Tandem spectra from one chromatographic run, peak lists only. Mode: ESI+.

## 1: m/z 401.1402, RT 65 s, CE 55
(70.0659;110)
(72.0815;48)
(81.0707;31)
(84.0815;43)
(86.0971;39)
(99.0446;27)
(102.0918;22)
(110.0718;26)
(127.0868;22)
(130.0655;24)
(132.0811;22)
(145.0496;50)
(159.0919;33)
(159.9983;999)
(178.0782;21)
(179.0860;39)
(202.1075;28)
(304.8810;30)

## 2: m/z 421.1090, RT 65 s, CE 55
(62.9825;21)
(70.0658;43)
(159.9983;999)
(161.0017;21)
(230.0764;22)
(273.0299;37)
(304.8716;34)

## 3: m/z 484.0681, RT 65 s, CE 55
(70.0658;44)
(84.0815;26)
(159.9983;999)
(161.0017;24)
(210.0502;29)

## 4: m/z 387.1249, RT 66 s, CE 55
(70.0659;43)
(81.0705;28)
(84.0815;33)
(89.0603;60)
(99.0445;28)
(130.0865;26)
(145.0497;28)
(159.9983;999)
(161.0015;44)
(249.0616;35)

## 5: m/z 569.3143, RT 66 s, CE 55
(65.9881;17)
(70.0658;23)
(103.0376;15)
(159.9984;205)
(203.0767;45)
(203.0881;45)
(214.8357;19)
(304.8780;63)
(569.3148;999)

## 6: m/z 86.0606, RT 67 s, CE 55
(68.0503;9)
(69.0343;73)
(69.0706;12)
(86.0607;999)

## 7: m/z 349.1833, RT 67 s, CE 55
(65.9736;15)
(112.8724;17)
(125.1598;16)
(179.0857;18)
(204.0349;15)
(303.9519;16)
(304.8659;55)
(340.8988;14)
(349.1835;999)

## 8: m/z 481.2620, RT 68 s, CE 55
(66.0243;12)
(68.8904;11)
(130.1317;13)
(159.9983;40)
(163.8271;12)
(216.0484;11)
(304.8714;63)
(392.8525;13)
(397.7967;13)
(439.2755;11)
(481.2625;999)

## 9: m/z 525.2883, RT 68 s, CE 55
(59.0109;14)
(65.9069;14)
(65.9215;16)
(65.9265;15)
(70.0659;28)
(91.8764;15)
(133.9883;16)
(159.9983;57)
(304.8661;23)
(304.8822;22)
(510.5522;17)
(525.2889;999)

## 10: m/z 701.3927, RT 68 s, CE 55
(70.0659;51)
(159.9983;999)
(161.0019;27)
(179.0855;29)
(249.0610;37)
(290.9906;47)
(304.8808;48)
(309.0009;23)
(427.9984;20)
(701.3932;154)

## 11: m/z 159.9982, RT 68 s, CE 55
(52.9369;44)
(60.0528;51)
(77.0373;54)
(102.9042;45)
(132.0811;92)
(159.9982;999)

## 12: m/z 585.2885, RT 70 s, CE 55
(70.0659;64)
(84.0814;37)
(159.9983;999)
(161.0017;30)

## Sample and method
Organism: Bacteroides thetaiotaomicron
MS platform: Thermo Q-Exactive HF
Treatment: 13C-labelled inulin tracer
Time: 24 h
Method: Fmoc-derivatization-LC-HRMS
Material: microbial cells
Strain: ATCC 29148
Run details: sample source: Bacteroides thetaiotaomicron cells
Data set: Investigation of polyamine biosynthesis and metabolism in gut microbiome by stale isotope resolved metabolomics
